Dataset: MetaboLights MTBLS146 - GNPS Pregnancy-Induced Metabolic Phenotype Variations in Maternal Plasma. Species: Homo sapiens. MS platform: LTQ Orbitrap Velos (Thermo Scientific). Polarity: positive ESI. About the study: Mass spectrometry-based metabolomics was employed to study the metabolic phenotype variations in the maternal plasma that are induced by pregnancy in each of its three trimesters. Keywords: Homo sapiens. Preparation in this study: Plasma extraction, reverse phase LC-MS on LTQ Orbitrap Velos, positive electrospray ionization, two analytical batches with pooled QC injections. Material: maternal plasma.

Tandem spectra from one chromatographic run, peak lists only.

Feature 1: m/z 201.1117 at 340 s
        m/z  norm. int.
    111.098          29
    129.100          98
    147.068           7
    183.085         100

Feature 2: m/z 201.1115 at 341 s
        m/z  norm. int.
    101.082           4
    111.094          31
    129.057          93
    147.052           7
    183.100         100

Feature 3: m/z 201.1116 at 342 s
        m/z  norm. int.
    101.081           4
    111.088          27
    129.061         100
    147.074           7
    183.083          98

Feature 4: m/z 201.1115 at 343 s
        m/z  norm. int.
    101.096           4
    111.067          32
    129.037          98
    147.043           6
    183.104         100

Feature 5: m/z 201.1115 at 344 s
        m/z  norm. int.
    111.062          29
    129.058          98
    147.058           7
    183.086         100

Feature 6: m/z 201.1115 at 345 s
        m/z  norm. int.
    101.094           5
    111.075          31
    129.058          94
    147.088           8
    183.083         100

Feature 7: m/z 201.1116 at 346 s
        m/z  norm. int.
    101.090           5
    111.068          29
    129.036          99
    147.049           6
    183.043         100

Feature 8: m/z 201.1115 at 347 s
        m/z  norm. int.
    101.111           4
    111.087          30
    129.076         100
    147.073           7
    183.066          93

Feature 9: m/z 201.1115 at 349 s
        m/z  norm. int.
    111.072          29
    129.075          97
    147.056           7
    183.089         100

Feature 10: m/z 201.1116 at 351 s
        m/z  norm. int.
    111.087          29
    129.044         100
    147.062           7
    183.083         100

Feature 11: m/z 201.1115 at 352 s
        m/z  norm. int.
    101.104           5
    111.085          30
    129.067          96
    146.993           6
    183.094         100

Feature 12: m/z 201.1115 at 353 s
        m/z  norm. int.
    101.135           4
    111.088          29
    129.086          91
    147.094           7
    183.124         100

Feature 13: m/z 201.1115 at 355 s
        m/z  norm. int.
    111.107          28
    129.086          99
    147.113           7
    183.124         100

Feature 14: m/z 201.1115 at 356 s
        m/z  norm. int.
    101.111           4
    111.121          32
    129.092         100
    147.052           7
    183.115          93

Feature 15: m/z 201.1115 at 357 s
        m/z  norm. int.
    101.127           4
    111.081          33
    129.048          99
    147.080           7
    183.089         100

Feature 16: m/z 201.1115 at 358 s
        m/z  norm. int.
    111.080          31
    129.074          94
    183.099         100

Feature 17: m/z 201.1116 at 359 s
        m/z  norm. int.
    111.088          28
    129.093         100
    147.157           7
    183.091         100

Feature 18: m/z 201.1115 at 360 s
        m/z  norm. int.
    111.099          27
    129.112          94
    147.080           7
    183.110         100

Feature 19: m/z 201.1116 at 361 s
        m/z  norm. int.
    111.119          29
    129.087          94
    147.087           7
    183.137         100

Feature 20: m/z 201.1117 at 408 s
        m/z  norm. int.
    111.111          29
    129.102         100
    147.060           6
    183.093          96

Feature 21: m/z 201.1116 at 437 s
        m/z  norm. int.
    101.131           4
    111.102          31
    129.093          98
    147.079           7
    183.132         100

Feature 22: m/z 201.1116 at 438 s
        m/z  norm. int.
    111.096          28
    129.078         100
    147.061           8
    183.111          98

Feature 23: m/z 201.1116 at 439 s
        m/z  norm. int.
    101.107           4
    111.115          29
    129.095          96
    147.058           8
    183.097         100

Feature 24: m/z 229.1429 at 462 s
        m/z  norm. int.
    111.123           8
    129.102          40
    147.074          45
    193.161          11
    211.178         100

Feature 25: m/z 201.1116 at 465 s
        m/z  norm. int.
    111.105          28
    129.063          93
    147.098           6
    155.067           6
    183.109         100

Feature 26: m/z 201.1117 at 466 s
        m/z  norm. int.
    111.102          27
    129.086          98
    147.101           7
    155.041           6
    183.096         100

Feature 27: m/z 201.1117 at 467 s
        m/z  norm. int.
    111.092          30
    129.083          98
    147.126           8
    155.020           6
    169.107           4
    183.101         100

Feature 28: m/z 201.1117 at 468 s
        m/z  norm. int.
    111.073          29
    129.106          98
    147.071           7
    155.033           6
    169.024           4
    183.091         100

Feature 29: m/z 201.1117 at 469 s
        m/z  norm. int.
    111.073          28
    129.085         100
    147.062           7
    155.025           6
    169.033           4
    183.088          98

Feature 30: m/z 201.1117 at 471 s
        m/z  norm. int.
    111.100          29
    129.061          95
    147.088           7
    154.988           5
    168.983           4
    183.065         100

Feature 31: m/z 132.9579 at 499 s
        m/z  norm. int.
     88.029          11
     88.986         100
    101.036          54
    105.076          14
    115.137           9

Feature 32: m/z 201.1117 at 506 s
        m/z  norm. int.
    111.115          29
    129.090          95
    147.082           7
    155.031          18
    169.136           6
    171.023           6
    183.107         100

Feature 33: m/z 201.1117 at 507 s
        m/z  norm. int.
    101.105           4
    111.125          27
    129.113          95
    147.162           8
    155.065          21
    169.057           7
    170.985           9
    183.116         100

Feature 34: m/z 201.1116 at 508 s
        m/z  norm. int.
    101.090           4
    111.050          28
    129.077          97
    147.055           7
    155.005          21
    168.989           6
    170.997           7
    173.022           4
    183.042         100

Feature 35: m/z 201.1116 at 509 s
        m/z  norm. int.
    101.099           4
    111.088          30
    129.084          97
    147.157           6
    155.033          20
    169.124           7
    171.007           8
    173.067           4
    183.104         100

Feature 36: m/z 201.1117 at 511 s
        m/z  norm. int.
    111.122          27
    129.092          95
    147.078           7
    155.079          22
    169.046           6
    171.023           9
    183.123         100

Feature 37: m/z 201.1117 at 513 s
        m/z  norm. int.
    111.083          26
    129.068          90
    147.112           7
    155.061          22
    157.049           5
    169.138           6
    171.015           7
    183.085         100

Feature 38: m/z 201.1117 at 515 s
        m/z  norm. int.
    111.100          32
    129.083          96
    147.153           6
    155.034          24
    169.032           7
    171.035           8
    183.139         100

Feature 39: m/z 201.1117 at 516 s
        m/z  norm. int.
    101.115           5
    111.112          27
    129.093          94
    147.100           7
    155.074          24
    157.116           4
    169.039           7
    170.999           9
    173.046           4
    183.102         100

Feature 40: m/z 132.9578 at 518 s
        m/z  norm. int.
     87.104          30
     88.079           9
     88.990         100
    101.025          56
    105.087          14
    115.078           7

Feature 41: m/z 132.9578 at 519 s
        m/z  norm. int.
     87.111          31
     88.107           9
     88.993         100
     90.066           5
    101.052          67
    105.089          17
    115.053           7

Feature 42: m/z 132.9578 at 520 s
        m/z  norm. int.
     87.092          27
     88.044           9
     88.988         100
     90.073           6
    101.064          66
    105.068          16
    115.031           5

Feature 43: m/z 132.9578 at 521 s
        m/z  norm. int.
     87.064          31
     88.010           9
     88.953         100
     90.012           6
    101.022          65
    105.112          17
    115.052           6

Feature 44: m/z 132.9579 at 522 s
        m/z  norm. int.
     88.084           7
     89.008         100
     90.050           6
    101.069          65
    105.049          18
    115.090           9

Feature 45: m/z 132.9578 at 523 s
        m/z  norm. int.
     88.037           9
     89.023         100
     90.101           4
    101.057          65
    105.113          19

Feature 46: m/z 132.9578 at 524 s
        m/z  norm. int.
     86.073          21
     87.099          22
     88.045           7
     88.985         100
    101.052          70
    105.090          16
    115.114           8

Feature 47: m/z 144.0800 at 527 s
        m/z  norm. int.
     85.045          10
     88.106           9
     99.130          31
    100.050           4
    101.095          26
    111.116          11
    112.099         100
    116.135          27
    117.160          34
    126.130          36
    127.080          82

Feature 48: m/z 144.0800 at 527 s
        m/z  norm. int.
     84.116          20
     88.105           7
    100.016           7
    100.957          13
    102.066           9
    103.108           7
    109.025           5
    115.050           6
    118.117           5
    126.014          18
    127.144         100
    128.170          10

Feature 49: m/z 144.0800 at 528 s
        m/z  norm. int.
     97.135           6
     98.098          26
    102.093          13
    110.967           9
    112.127          47
    117.049          37
    125.917          20
    127.020         100

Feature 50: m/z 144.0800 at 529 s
        m/z  norm. int.
    101.068          11
    102.063          16
    112.085          39
    114.993           4
    117.051          61
    127.050         100
    128.092           4

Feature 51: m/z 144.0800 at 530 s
        m/z  norm. int.
     69.095           6
     85.111           7
    102.092           5
    112.137          20
    117.110          39
    127.112         100

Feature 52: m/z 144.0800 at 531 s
        m/z  norm. int.
     88.101           5
     98.114           9
    100.108           7
    112.144          47
    126.135           7
    127.161         100

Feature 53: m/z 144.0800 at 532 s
        m/z  norm. int.
    100.076           7
    112.083          25
    115.152           5
    117.155          37
    126.147          15
    127.163         100

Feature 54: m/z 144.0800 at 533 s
        m/z  norm. int.
    100.991          15
    109.119           6
    117.085          42
    127.113         100

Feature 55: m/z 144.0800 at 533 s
        m/z  norm. int.
     84.089          12
     85.111           5
     99.071          32
    101.058           5
    109.075           4
    116.132          14
    117.121          19
    126.122           5
    127.163         100

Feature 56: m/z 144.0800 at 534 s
        m/z  norm. int.
     99.079          21
    112.096          24
    116.142          12
    117.119          29
    127.143         100
    127.970           4

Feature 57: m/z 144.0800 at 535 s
        m/z  norm. int.
     98.104           7
     99.091          38
    109.077           7
    112.123          17
    117.138          19
    127.135         100

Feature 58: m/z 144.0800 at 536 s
        m/z  norm. int.
     98.137          11
     99.112          21
    101.053           6
    117.131          14
    126.121          13
    127.041         100

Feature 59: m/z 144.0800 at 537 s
        m/z  norm. int.
     98.085          13
     99.134          32
    100.936           5
    126.094           7
    127.061         100

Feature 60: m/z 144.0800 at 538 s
        m/z  norm. int.
    101.029           5
    102.142           5
    126.062          17
    127.025         100
